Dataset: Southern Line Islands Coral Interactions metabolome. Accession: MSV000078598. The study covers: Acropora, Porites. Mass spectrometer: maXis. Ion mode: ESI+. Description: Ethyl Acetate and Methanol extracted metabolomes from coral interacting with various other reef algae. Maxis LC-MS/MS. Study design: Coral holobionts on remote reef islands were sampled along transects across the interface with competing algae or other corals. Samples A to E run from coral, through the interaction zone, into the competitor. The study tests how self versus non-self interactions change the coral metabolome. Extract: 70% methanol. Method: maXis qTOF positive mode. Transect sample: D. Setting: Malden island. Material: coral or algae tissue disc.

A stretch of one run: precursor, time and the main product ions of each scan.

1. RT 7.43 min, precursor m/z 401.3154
s over 33%: 252.0331,261.1773,267.1199,292.2083,314.9195,399.3537 | m 8 to 33%: 121.1174,131.0660,173.0334,186.0003,192.9870,207.1203,225.0733,233.7525,312.3357,343.2800,369.0678,399.2857

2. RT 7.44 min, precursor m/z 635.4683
s over 33%: 309.2404,349.2215 | m 8 to 33%: 115.0893,159.1359,236.1261,257.1335,303.2670,309.1883,335.2074,350.2263,351.2975,361.3159,363.6882,381.1879,393.3618,577.4315,580.2856,632.7290

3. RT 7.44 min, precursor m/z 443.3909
s over 33%: 443.3852 | m 8 to 33%: 119.0996,121.1130,135.0934,150.1151,184.0988,229.0022,241.1781,294.8990,302.1934,307.9785,322.7634,331.2702,360.9373,386.8280,401.2069,438.3351,441.2905

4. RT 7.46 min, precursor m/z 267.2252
s over 33%: 58.8907,74.0625,118.9324,121.0407,121.1152,123.0572,131.0182,136.0838,168.9730,171.1170,176.9169,180.8864,183.0936,217.9606,221.9458,224.1694,242.9681,257.1080

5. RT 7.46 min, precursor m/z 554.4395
s over 33%: 554.4393 | m 8 to 33%: 117.1078,144.0946,162.1049,173.1068,180.2070,194.1112,215.1721,270.2488,286.3401,306.3250,377.2189,382.8958,525.3232,551.3310,551.4094,552.4387,552.5034

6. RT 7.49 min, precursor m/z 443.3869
s over 33%: 213.1477,257.1495,378.9295,443.3860 | m 8 to 33%: 122.0744,170.1082,177.1102,179.0546,221.1074,236.0802,245.1012,249.2506,263.1561,325.7274,374.3482,391.3392,399.2937,424.2521

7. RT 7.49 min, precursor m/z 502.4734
s over 33%: 236.1798,237.1833 | m 8 to 33%: 162.1303,185.0298,206.2364,211.0518,285.1740,303.2150,357.2939,366.2321,374.3482,386.9533,415.2378,424.3628,433.2443,443.3878,481.2473,502.4736

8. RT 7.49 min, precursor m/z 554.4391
s over 33%: 146.1230,151.1754,186.1415,215.1662,251.1239,279.1524,290.2379,330.9282,423.2769,423.3302,440.2792,447.4037,454.3180,456.9054,507.5652,551.4105,552.4527,554.4310

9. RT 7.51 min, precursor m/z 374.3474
s over 33%: 109.1131,111.1266,133.1134,181.0658,186.1306,219.1819,219.9930,247.1862,249.1626,261.1773,276.9718,289.2556,305.2007,315.1951,317.2338,326.0940,359.2945,374.3426

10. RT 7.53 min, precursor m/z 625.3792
s over 33%: 623.4817,625.3752 | m 8 to 33%: 129.1091,149.1510,235.1758,285.1941,287.1606,295.2101,301.1804,337.3938,343.7042,352.3224,356.9629,360.3706,374.3366,441.2278,551.3198,581.3774

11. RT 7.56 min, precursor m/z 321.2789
s over 33%: 86.0153,105.0127,123.0925,124.0882,163.0109,175.0290,177.1844,179.0572,187.9654,201.1907,213.1535,215.9085,219.0993,224.1903,231.0126,238.1860,249.2160,263.1593

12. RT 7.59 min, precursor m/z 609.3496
s over 33%: 591.3223,609.3433 | m 8 to 33%: 115.0871,189.1489,235.1636,249.1752,250.2226,251.2437,262.2044,376.3804,392.2493,403.1291,419.0817,435.0615,444.8979,465.1709,468.8271,495.4810

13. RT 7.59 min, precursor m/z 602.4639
s over 33%: 121.1185,157.1210,159.1358,229.1246,257.1246,277.2083 | m 8 to 33%: 135.1327,167.1204,199.1547,207.1260,258.1316,293.1379,305.2042,363.3353,376.3518,396.3043,455.0862,539.3944

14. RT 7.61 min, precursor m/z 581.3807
s over 33%: 133.1180,135.1489,147.1353,152.0283,175.1367,197.1821,207.1661,228.9027,293.2060,295.1862,307.1895,309.2092,349.2282,356.2863,416.3114,466.8209,519.3657,579.4528

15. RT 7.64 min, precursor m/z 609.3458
s over 33%: 609.3519 | m 8 to 33%: 105.0821,125.1147,157.1359,240.2023,304.6794,324.3709,331.2433,357.1885,413.0323,421.2032,422.2906,472.1818,477.1993,509.2526,550.3057,591.3263,607.4421

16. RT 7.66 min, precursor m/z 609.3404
s over 33%: 226.9915,352.2178,398.4429,556.3760,594.3902,607.3235,607.4783,609.3436 | m 8 to 33%: 193.1086,236.1903,301.2011,305.1312,333.2096,397.2598,497.4678,550.3640,560.3127,563.3321

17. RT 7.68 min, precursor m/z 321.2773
s over 33%: 123.0950,131.8991,135.0518,138.9775,147.1353,153.1149,157.0910,163.1228,209.1304,209.1735,221.1192,237.9986,244.1361,254.9073,256.2916,261.1671,277.2003,315.1950

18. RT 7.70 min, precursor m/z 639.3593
s over 33%: 389.3061,554.3074,639.3582 | m 8 to 33%: 139.1230,245.1728,305.1924,309.1637,341.2200,352.2551,357.2834,359.2567,374.3434,493.4803,529.3867,533.4935,565.3127,581.4387,610.3203

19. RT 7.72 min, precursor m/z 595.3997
s over 33%: 595.3986 | m 8 to 33%: 551.3729,577.3831 | w up to 8%: 171.1378,221.1754,227.0934,237.2009,258.1655,289.1405,325.1206,356.3539,379.1387,418.1409,431.6886,502.7871,552.4766,578.3897,593.3530

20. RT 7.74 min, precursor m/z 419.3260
s over 33%: 417.3071,417.3448,419.3272 | m 8 to 33%: 91.0642,93.0695,133.1180,177.1076,241.2306,249.1566,306.2901,307.1476,309.2477,317.2160,319.3965,321.1989,364.4211,385.2402,401.3600

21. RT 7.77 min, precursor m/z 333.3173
s over 33%: 91.0644,97.0064,108.0905,125.0724,127.0278,149.0464,150.1053,152.0552,157.1284,158.9576,167.0226,174.1427,178.1448,197.0284,224.1552,311.2200,313.2579,329.2393

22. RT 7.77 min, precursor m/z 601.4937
s over 33%: 107.0984,111.0888,119.1045,125.1125,145.1266,155.1264,157.1160,203.1747,229.1271,277.2335,303.2323,305.1833,323.2221,333.3115,352.2738,389.2810,491.2587,577.4169

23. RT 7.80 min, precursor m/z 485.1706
s over 33%: 100.1286,111.1287,121.0144,135.1443,143.1309,185.1570,193.1252,229.0985,261.1547,286.3415,324.2204,383.1490,410.9113,429.3427,451.5433,482.2214,483.3935,485.1769

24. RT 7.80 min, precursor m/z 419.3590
s over 33%: 126.9829,131.1002,133.9990,172.1339,195.1442,207.1375,219.2496,223.1245,284.9017,309.2617,319.2257,332.2475,339.9175,349.9948,395.2074,398.3078,401.3446,419.3571

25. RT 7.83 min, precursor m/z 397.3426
s over 33%: 110.1175,125.0702,134.1165,137.0781,151.1656,163.1329,177.0334,179.1717,181.1450,191.0617,207.0916,267.1881,279.0117,298.2307,303.2149,313.2755,349.0645,389.1136

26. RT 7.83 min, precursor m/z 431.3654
s over 33%: 123.0021,149.1436,151.0579,158.9892,161.0726,166.1081,185.1326,277.1731,277.2069,289.1980,305.2459,373.3398,392.8250,395.2707,416.3235,429.2603,429.3214,431.3619

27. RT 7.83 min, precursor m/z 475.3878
s over 33%: 205.0686,223.1186,263.1980,349.2505,394.0647,457.2883,473.3241,473.3744 | m 8 to 33%: 122.1051,157.1334,208.1614,235.1605,275.1528,365.1776,367.9443,385.3183,456.3056,472.3417

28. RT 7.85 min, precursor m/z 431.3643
s over 33%: 158.9802,241.1966,277.1738,306.2169,390.2767,431.3591 | m 8 to 33%: 159.9882,187.1313,231.2335,281.1847,289.2082,303.2600,319.2613,374.8913,387.1999,393.2630,399.2657,415.3412

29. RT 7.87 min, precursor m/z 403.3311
s over 33%: 109.1131,110.1175,123.0604,161.1484,163.0948,169.8850,184.9783,192.9648,201.1370,213.1302,221.1429,244.1547,251.1270,302.2625,318.2485,319.2648,333.2205,403.3295

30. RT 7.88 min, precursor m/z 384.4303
s over 33%: 82.9039,109.1110,112.1234,183.0908,213.0953,222.1237,234.9561,247.2654,255.1902,271.1493,272.3305,279.2621,313.2544,321.2524,328.4019,343.2381,349.2505,365.2423

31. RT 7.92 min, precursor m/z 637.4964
s over 33%: 637.5026 | m 8 to 33%: 108.0967,141.0690,158.9802,198.1279,220.1642,227.1234,266.1967,319.3359,355.2875,358.2765,381.2306,409.2838,420.3580,437.1689,545.4449,563.4124,635.0017

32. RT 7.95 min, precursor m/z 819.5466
s over 33%: 819.5455 | m 8 to 33%: 119.0996,143.1259,175.1501,214.9064,293.2060,311.2531,319.2506,361.2893,407.3723,445.3203,512.2935,519.4953,522.6758,553.3143,621.2756,698.4437,711.5344

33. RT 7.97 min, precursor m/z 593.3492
s over 33%: 593.3495 | m 8 to 33%: 123.0541,183.1420,251.1585,261.1258,262.1496,263.1426,274.1796,291.1578,293.1310,293.2029,322.2057,337.2657,419.3687,449.1103,529.4874,533.3348,591.4590

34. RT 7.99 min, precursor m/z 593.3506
s over 33%: 593.3448 | m 8 to 33%: 188.0882,211.1241,215.2012,238.1398,243.1418,289.1032,308.1635,323.1890,335.2182,359.2982,361.3082,387.0667,389.2785,443.1991,533.4244,582.7045,591.4191

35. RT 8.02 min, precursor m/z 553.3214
s over 33%: 553.3253 | m 8 to 33%: 157.1035,189.1817,197.0479,223.1543,225.0762,267.2304,276.1905,277.2235,291.1917,326.1406,351.1837,354.2153,402.2742,419.2772,467.3886,551.3369,551.4161

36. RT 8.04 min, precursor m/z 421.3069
s over 33%: 85.8751,121.1152,123.0561,132.0934,141.1068,153.0750,183.0854,220.9712,235.1544,245.0450,248.8956,319.2719,343.2373,365.3678,419.2446,419.2958,419.3296,419.3652

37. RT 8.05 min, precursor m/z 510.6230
s over 33%: 510.6237 | m 8 to 33%: 116.0671,125.0362,161.0802,181.0711,238.1982,238.9976,262.1721,263.1625,319.3004,324.0913,333.3186,336.2138,337.2475,378.2052,379.2394,433.3319,508.6009

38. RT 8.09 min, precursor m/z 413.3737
s over 33%: 413.3738 | m 8 to 33%: 97.0731,106.0884,123.0571,139.0549,170.0718,200.1390,201.1596,213.0720,246.8930,254.3165,265.0742,315.2480,319.2968,337.1780,352.2177,371.2045,411.2502

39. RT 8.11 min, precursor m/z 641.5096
s over 33%: 217.1620,257.1909,280.6909,307.7583,361.3211,638.5022,639.4787,641.5120 | m 8 to 33%: 145.1190,185.1353,273.1523,277.2136,333.3186,376.3666,405.9874,462.3332,564.3292,581.4127

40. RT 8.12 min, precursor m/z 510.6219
s over 33%: 121.1152,123.1278,147.1280,197.1010,211.0228,238.1797,247.2622,254.3133,263.1916,284.3207,325.2354,337.2475,377.3116,378.2672,479.3321,494.2322,508.3847,508.6071

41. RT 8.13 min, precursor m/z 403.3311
s over 33%: 101.0709,104.0623,118.1024,123.0991,124.0527,151.1671,154.0770,191.2048,200.1840,206.1560,235.1605,255.2410,261.1396,293.1787,319.2334,337.2439,363.2707,401.3085

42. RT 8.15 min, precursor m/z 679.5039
s over 33%: 119.1017,176.0865,240.1590,279.1357,299.2697,334.9486,363.2479,371.2006,376.3649,377.3077,378.3252,381.2344,389.3021,409.3835,421.2889,443.7985,591.5305,605.8879

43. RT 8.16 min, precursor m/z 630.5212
s over 33%: 146.1158,157.1235,186.1441,187.1557,215.1662,259.1258,288.9543,289.2149,323.2498,324.1522,348.2357,395.9397 | m 8 to 33%: 265.2007,276.1872,293.2162,313.1874,319.2506,538.7842

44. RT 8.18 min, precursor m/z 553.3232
s over 33%: 553.3254 | m 8 to 33%: 419.2418,490.5706 | w up to 8%: 119.1017,136.0320,139.0526,215.0173,226.9764,237.1824,243.1697,279.2222,341.2744,349.2765,350.9301,372.2022,452.3726,494.6039,531.8717

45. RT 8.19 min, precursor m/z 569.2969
s over 33%: 135.1327,211.1038,255.1520,345.6886,351.2732,361.3207,534.3856,567.4692,569.2925 | m 8 to 33%: 164.0953,291.1781,311.1828,313.0853,325.2354,377.3618,481.4130,529.4507,567.3447

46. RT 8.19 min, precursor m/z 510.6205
s over 33%: 510.6242 | m 8 to 33%: 97.1104,171.1351,216.8659,218.9550,238.9360,243.1139,254.3156,271.1165,275.1363,275.1957,286.2909,377.2226,435.3230,436.0750,507.3989,508.4237,508.6205

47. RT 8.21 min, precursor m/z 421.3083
s over 33%: 107.0623,153.0711,165.1086,219.1582,251.1553,263.1463,293.1821,300.1242,335.2182,347.3337,360.1891,361.1948,362.2736,368.3835,403.3544,419.2855,419.3292,421.3076

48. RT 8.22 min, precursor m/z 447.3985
s over 33%: 147.0797,173.0648,221.1784,253.1022,267.1946,275.1924,277.2235,331.3374,334.2932,336.9624,365.1928,376.3263,376.3624,379.3208,417.3028,444.3480,445.3203,445.3649

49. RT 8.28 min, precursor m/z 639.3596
s over 33%: 251.1585,547.3096,552.3427,554.3450,607.3325,608.3392,637.4288,639.3567 | m 8 to 33%: 125.0991,183.1258,185.1434,239.2684,373.2551,525.2409,551.3193,553.3434,581.3173,637.4941

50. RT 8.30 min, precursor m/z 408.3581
s over 33%: 250.2054 | m 8 to 33%: 122.0713,123.0810,136.0878,137.1022,139.0878,139.9718,150.1064,164.1246,178.1433,206.1754,233.1411,248.1938,251.2070,266.2037,267.2076,278.2404,331.2504

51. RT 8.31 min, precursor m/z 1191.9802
s over 33%: 607.4879,608.4890 | m 8 to 33%: 609.4876 | w up to 8%: 250.2099,347.2632,421.0111,511.9871,617.4612

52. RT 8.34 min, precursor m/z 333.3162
s over 33%: 109.1142,117.0836,119.1017,123.1300,124.0173,135.0240,145.0542,167.1769,175.0105,179.1930,218.2251,222.1088,269.2646,277.2102,295.2374,313.2386,331.1912,331.2559

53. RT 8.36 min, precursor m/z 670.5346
s over 33%: 148.8788,667.4935,670.5443 | m 8 to 33%: 115.0892,157.1184,239.1637,273.2148,277.1738,293.8675,309.2616,313.2050,330.8086,462.4230,518.5792,588.4217,608.4775,652.8177,655.9594

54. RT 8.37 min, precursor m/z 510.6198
s over 33%: 510.6203 | m 8 to 33%: 125.1102,194.9329,201.1935,205.9360,219.1435,220.9641,249.1123,253.1117,256.3002,286.1326,286.3435,295.2339,337.2036,373.3628,424.3257,493.5933,508.6074

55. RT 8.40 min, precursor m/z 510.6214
s over 33%: 510.6200 | m 8 to 33%: 67.8830,109.1172,125.1058,153.1026,255.3205,258.2773,258.3125,263.1851,275.2980,285.2881,305.2354,429.2024,468.4262,473.3978,507.4118,508.3929,508.9875

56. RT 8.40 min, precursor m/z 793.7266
s over 33%: 221.1992,236.1897,250.2050,266.2029,408.3647 | m 8 to 33%: 164.1259,177.1340,213.1476,220.1899,222.2064,237.2008,362.3473,380.2168,405.3419,405.3756,406.3355,406.3685,453.3298

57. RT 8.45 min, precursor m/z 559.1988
s over 33%: 301.2478,302.2557,557.4120,557.4841 | m 8 to 33%: 151.1386,178.1230,187.1312,206.1674,301.1561,303.2563,345.7404,415.4020,470.4315,473.4193,500.3619,503.4611,557.5255,559.1922

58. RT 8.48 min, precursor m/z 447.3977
s over 33%: 109.0237,295.2268,313.2416,321.2559,357.1884,390.3238,445.3038,445.3308,445.3825,447.4008 | m 8 to 33%: 123.0924,151.0872,187.1394,292.2694,305.2076,360.3402,397.7914,404.2567

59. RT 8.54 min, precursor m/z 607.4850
s over 33%: 605.4701,607.4807 | m 8 to 33%: 233.1745,275.2518,295.1997,321.1988,321.2845,327.2701,342.2922,373.3512,464.2825,469.4477,475.4701,560.7554,591.4082,604.3875,605.3930,605.5529

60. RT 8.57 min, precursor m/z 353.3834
s over 33%: 95.0966,107.0953,109.1172,111.0615,123.0946,123.1300,137.1695,148.9540,151.1288,162.0643,177.0069,195.0857,235.1635,242.1062,294.3078,323.3105,339.2865,341.3023

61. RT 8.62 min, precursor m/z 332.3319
s over 33%: 107.0994,109.1110,109.1297,113.9879,121.1151,133.1111,143.0975,145.1189,147.1352,171.0075,223.2018,227.0513,235.1513,243.1231,277.1870,283.1841,295.2681

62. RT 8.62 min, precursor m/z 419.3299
s over 33%: 99.0916,131.1115,139.0995,139.1347,153.0706,195.0885,203.1803,229.9548,261.1739,287.1132,291.1577,303.1801,329.2356,371.2887,387.3643,401.2049,416.3802,417.2417

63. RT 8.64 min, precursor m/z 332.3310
s over 33%: 98.9629,109.1110,121.1195,128.9643,130.9976,146.0123,159.1308,163.0083,163.1227,179.0651,193.9974,199.1293,201.1175,229.1014,249.1059,249.1939,275.1494,327.2162

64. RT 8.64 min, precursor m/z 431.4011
s over 33%: 431.4046 | m 8 to 33%: 109.0798,137.1042,158.9839,171.0518,208.2446,209.1187,229.1888,251.1774,275.1527,320.2221,331.3083,345.7884,347.2240,354.1291,359.3396,373.3742,375.2651

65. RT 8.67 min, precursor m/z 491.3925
s over 33%: 123.1322,135.1350,165.0349,181.1139,237.0414,267.1913,277.2135,377.2303,399.3173,402.3858,431.4403,434.3351,473.4020,488.4524,489.3118,489.4151,489.4493,491.3924

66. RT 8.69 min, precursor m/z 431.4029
s over 33%: 431.4020 | m 8 to 33%: 109.0777,123.0593,124.0948,137.0739,138.1503,157.1234,189.0831,219.1257,285.1839,301.2079,309.2231,331.2177,332.7736,340.2551,371.3331,372.3403,389.3962

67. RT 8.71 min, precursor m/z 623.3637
s over 33%: 605.3503,623.3629 | m 8 to 33%: 147.0628,400.4158,459.2733,545.3232,545.3926,546.3207,564.3436,573.3204,574.3200,606.3509,607.3641,621.4228,621.4904,621.5278 | w up to 8%: 133.1156,289.1877

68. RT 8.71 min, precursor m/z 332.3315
s over 33%: 91.0680,107.0850,119.0975,128.9711,136.1294,174.1610,177.1260,178.0411,184.1372,189.0557,193.1141,197.0674,221.1369,247.1902,267.2141,311.2214,330.2404,330.3200

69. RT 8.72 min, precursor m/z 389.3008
s over 33%: 389.2992 | m 8 to 33%: 97.1143,105.0800,109.1147,133.0009,134.0842,147.0966,149.0366,175.0921,179.1690,195.1191,197.1652,227.2463,249.1359,289.1674,317.2123,333.2458,387.3369

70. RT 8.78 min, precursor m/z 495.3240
s over 33%: 495.3221 | m 8 to 33%: 137.1602,205.1797,211.1153,218.0957,237.1364,343.2614,348.3210,352.1503,359.0793,377.2993,429.3632,433.3980,492.3576,492.4327,492.4680,493.3552,493.4079

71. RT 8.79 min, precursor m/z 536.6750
s over 33%: 495.3249,496.3219,536.6739 | m 8 to 33%: 109.0735,117.1030,156.1593,207.1574,256.2922,264.9932,284.3271,286.3413,299.0492,392.3042,411.1048,417.4044,449.0975,477.3642,497.3255

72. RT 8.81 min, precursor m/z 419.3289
s over 33%: 419.3279 | m 8 to 33%: 55.9706,127.0501,138.0240,161.1129,168.2028,194.0917,195.0857,222.9401,235.1330,248.1769,249.2159,251.1426,307.1544,331.2358,412.3568,417.2726,417.3521

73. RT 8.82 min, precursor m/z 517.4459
s over 33%: 99.0579,140.1626,188.1727,212.9267,221.1428,226.9823,271.1098,291.2630,307.2242,330.3308,333.0060,335.2582,374.3055,419.3260,514.5844,515.4293,515.5074,517.4454

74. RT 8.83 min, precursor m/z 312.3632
s over 33%: 121.1173,137.1508,237.1272,256.2922,266.1219,312.3671 | m 8 to 33%: 114.1048,123.1322,131.1001,133.1179,161.1155,203.1263,221.1960,226.1465,229.0833,257.3058,300.1827,307.0568
